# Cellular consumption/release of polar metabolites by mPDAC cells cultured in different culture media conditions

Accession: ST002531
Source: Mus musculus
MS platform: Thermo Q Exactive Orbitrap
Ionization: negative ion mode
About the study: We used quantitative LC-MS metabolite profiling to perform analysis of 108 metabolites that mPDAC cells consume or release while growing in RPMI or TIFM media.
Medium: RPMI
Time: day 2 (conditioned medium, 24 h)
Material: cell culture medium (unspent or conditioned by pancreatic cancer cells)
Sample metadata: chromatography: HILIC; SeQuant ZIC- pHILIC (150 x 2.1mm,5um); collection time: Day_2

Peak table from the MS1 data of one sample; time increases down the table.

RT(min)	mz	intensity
4.17	193.102	2.4e4
4.17	385.937	2.0e4
4.19	76.971	1.4e5
4.19	80.966	4.4e4
4.19	140.979	2.1e4
4.21	184.970	4.8e4
4.23	307.959	8.4e4
4.23	213.014	5.7e4
4.23	145.052	3.9e4
4.23	104.004	2.1e4
4.25	115.005	3.7e4
4.25	638.011	2.4e4
4.27	159.504	3.5e4
4.27	163.091	2.9e4
4.29	194.047	7.3e4
4.29	175.026	4.7e4
4.29	141.925	3.6e4
4.29	159.563	1.9e4
4.31	192.035	4.0e4
4.31	357.104	3.4e4
4.31	104.004	2.3e4
4.33	139.005	2.4e4
4.35	115.034	4.2e4
4.35	207.089	2.1e4
4.37	77.015	6.0e4
4.39	298.916	7.5e4
4.39	126.954	3.9e4
4.39	93.010	2.2e4
4.41	115.005	4.9e4
4.41	94.978	4.2e4
4.41	159.503	3.2e4
4.41	637.997	2.7e4
4.41	297.920	2.2e4
4.43	255.994	2.5e4
4.45	212.004	6.4e4
4.45	360.891	2.4e4
4.45	340.993	2.3e4
4.45	177.042	1.9e4
4.47	104.004	2.5e4
4.49	338.898	2.0e4
4.51	204.068	1.9e5
4.51	76.971	1.3e5
4.51	281.110	6.4e4
4.51	136.992	3.9e4
4.51	188.067	3.7e4
4.51	159.500	2.7e4
4.53	423.933	2.5e4
4.53	133.054	2.2e4
4.55	144.050	1.8e5
4.55	337.901	2.9e4
4.55	423.941	2.7e4
4.55	167.059	2.3e4
4.55	162.024	2.0e4
4.57	179.036	5.6e4
4.57	668.036	2.1e4
4.57	400.872	1.9e4
4.59	181.102	1.3e5
4.61	415.981	3.4e4
4.63	186.042	2.4e4
4.67	222.079	6.1e4
4.67	396.045	2.1e4
4.69	396.868	1.9e4
4.73	76.971	1.5e5
4.73	103.041	3.4e4
4.75	103.016	2.1e4
4.81	227.999	4.4e4
4.81	380.909	2.7e4
4.81	91.023	2.2e4
4.83	138.020	1.9e4
4.83	87.015	1.9e4
4.83	350.362	1.9e4
4.85	118.034	5.7e4
4.85	280.117	2.6e4
4.87	139.065	2.1e5
4.87	80.001	2.7e4
4.87	304.983	2.1e4
4.89	90.020	1.8e5
4.89	389.094	3.6e4
4.91	865.168	2.2e4
4.91	94.990	2.0e4
4.93	86.025	4.4e4
4.93	137.987	2.7e4
4.93	553.741	2.1e4
4.95	400.871	2.1e4
4.97	185.014	6.8e4
4.97	115.005	4.2e4
4.97	137.942	2.9e4
4.97	398.876	2.5e4
4.97	299.916	2.1e4
4.97	277.934	1.9e4
4.99	132.013	4.7e4
4.99	133.925	3.1e4
4.99	362.921	2.2e4
5.01	284.943	1.2e5
5.01	177.042	1.2e5
5.01	142.052	3.2e4
5.01	638.006	3.0e4
5.01	104.004	2.1e4
5.03	138.989	7.3e4
5.03	267.093	4.4e4
